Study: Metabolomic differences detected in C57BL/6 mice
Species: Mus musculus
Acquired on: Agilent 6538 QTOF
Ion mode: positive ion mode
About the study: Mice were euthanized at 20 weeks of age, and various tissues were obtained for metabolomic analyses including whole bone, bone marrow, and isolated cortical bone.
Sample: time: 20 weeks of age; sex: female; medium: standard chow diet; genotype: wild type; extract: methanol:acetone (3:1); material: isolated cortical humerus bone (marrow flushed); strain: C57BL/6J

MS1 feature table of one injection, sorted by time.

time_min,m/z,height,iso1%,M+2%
2.46,1212.725,4.0e3,-,-
2.46,142.119,2.8e3,-,-
2.46,1484.658,2.7e3,-,-
2.46,760.783,2.6e3,-,-
2.46,318.884,2.6e3,-,-
2.46,896.763,2.4e3,-,-
2.46,981.738,2.1e3,-,-
2.46,913.751,2.1e3,-,-
2.46,1270.673,2.0e3,-,-
2.46,591.849,1.9e3,-,-
2.46,1117.713,1.7e3,-,-
2.46,184.127,1.5e3,-,-
2.48,906.789,7.9e3,19,-
2.48,192.941,7.9e3,-,-
2.48,991.774,5.5e3,-,-
2.48,1076.751,5.5e3,-,-
2.48,277.917,5.4e3,-,-
2.48,1144.724,5.0e3,-,-
2.48,1127.742,4.7e3,-,-
2.48,497.315,3.9e3,-,-
2.48,104.958,3.5e3,-,-
2.48,1297.699,3.4e3,-,-
2.48,1331.700,3.1e3,-,-
2.48,1399.680,2.9e3,-,-
2.48,1382.677,2.8e3,-,-
2.48,1416.672,2.8e3,-,-
2.48,607.820,2.6e3,-,-
2.48,692.799,2.5e3,-,-
2.48,1450.668,2.4e3,-,-
2.48,1501.646,2.2e3,-,-
2.48,998.735,1.8e3,-,-
2.48,1151.711,1.8e3,-,-
2.48,1535.642,1.6e3,-,-
2.48,272.178,1.6e3,-,-
2.48,1552.634,1.4e3,-,-
2.51,1093.742,4.4e3,-,-
2.51,1161.726,4.0e3,-,-
2.51,1246.718,3.9e3,-,-
2.51,1263.711,3.5e3,-,-
2.51,1280.710,3.4e3,-,-
2.51,1348.692,3.0e3,-,-
2.51,278.231,2.9e3,-,-
2.51,1433.661,2.3e3,-,-
2.51,471.847,2.1e3,-,-
2.51,1467.650,2.1e3,-,-
2.51,1518.639,1.9e3,-,-
2.51,777.779,1.9e3,-,-
2.51,210.144,1.8e3,-,-
2.51,242.131,1.6e3,-,-
2.51,1304.674,1.6e3,-,-
2.51,246.136,1.5e3,-,-
2.51,1321.662,1.3e3,-,-
2.53,176.150,5.2e3,-,-
2.53,233.906,3.5e3,-,-
2.53,675.805,3.2e3,-,-
2.53,1365.693,2.8e3,-,-
2.53,386.873,2.1e3,-,-
2.53,189.067,2.1e3,-,-
2.53,180.133,2.1e3,-,-
2.53,244.186,1.8e3,-,-
2.53,686.361,1.5e3,-,-
2.53,167.134,1.4e3,-,-
2.53,975.776,1.3e3,-,-
2.53,924.634,1.3e3,-,-
2.55,1042.760,5.2e3,-,-
2.55,154.120,4.2e3,-,-
2.55,1178.730,3.9e3,-,-
2.55,743.795,2.8e3,-,-
2.55,863.798,2.3e3,-,-
2.55,1016.771,1.7e3,-,-
2.55,1220.722,1.5e3,-,-
2.57,369.379,5.8e3,-,-
2.57,208.147,3.6e3,-,-
2.57,234.193,3.5e3,-,-
2.57,296.289,3.1e3,-,-
2.57,196.128,2.9e3,-,-
2.57,757.468,2.5e3,-,-
2.57,522.586,2.4e3,-,-
2.57,504.820,2.4e3,-,-
2.57,310.303,2.3e3,-,-
2.57,947.754,2.3e3,-,-
2.57,1185.697,2.1e3,-,-
2.57,992.605,1.6e3,-,-
2.57,1041.754,1.5e3,-,-
2.60,872.803,7.7e3,-,-
2.60,957.783,6.6e3,-,-
2.60,1025.766,5.7e3,-,-
2.60,101.058,4.7e3,-,-
2.60,282.271,4.6e3,-,-
2.60,533.840,4.3e3,-,-
2.60,556.298,4.1e3,-,-
2.60,1144.749,3.8e3,-,-
2.60,590.835,3.6e3,-,-
2.60,117.109,3.5e3,-,-
2.60,726.811,3.2e3,-,-
2.60,794.796,3.1e3,60,49
2.60,373.239,2.7e3,-,-
2.60,982.777,2.6e3,-,-
2.60,314.187,2.6e3,-,-
2.60,913.775,2.4e3,-,-
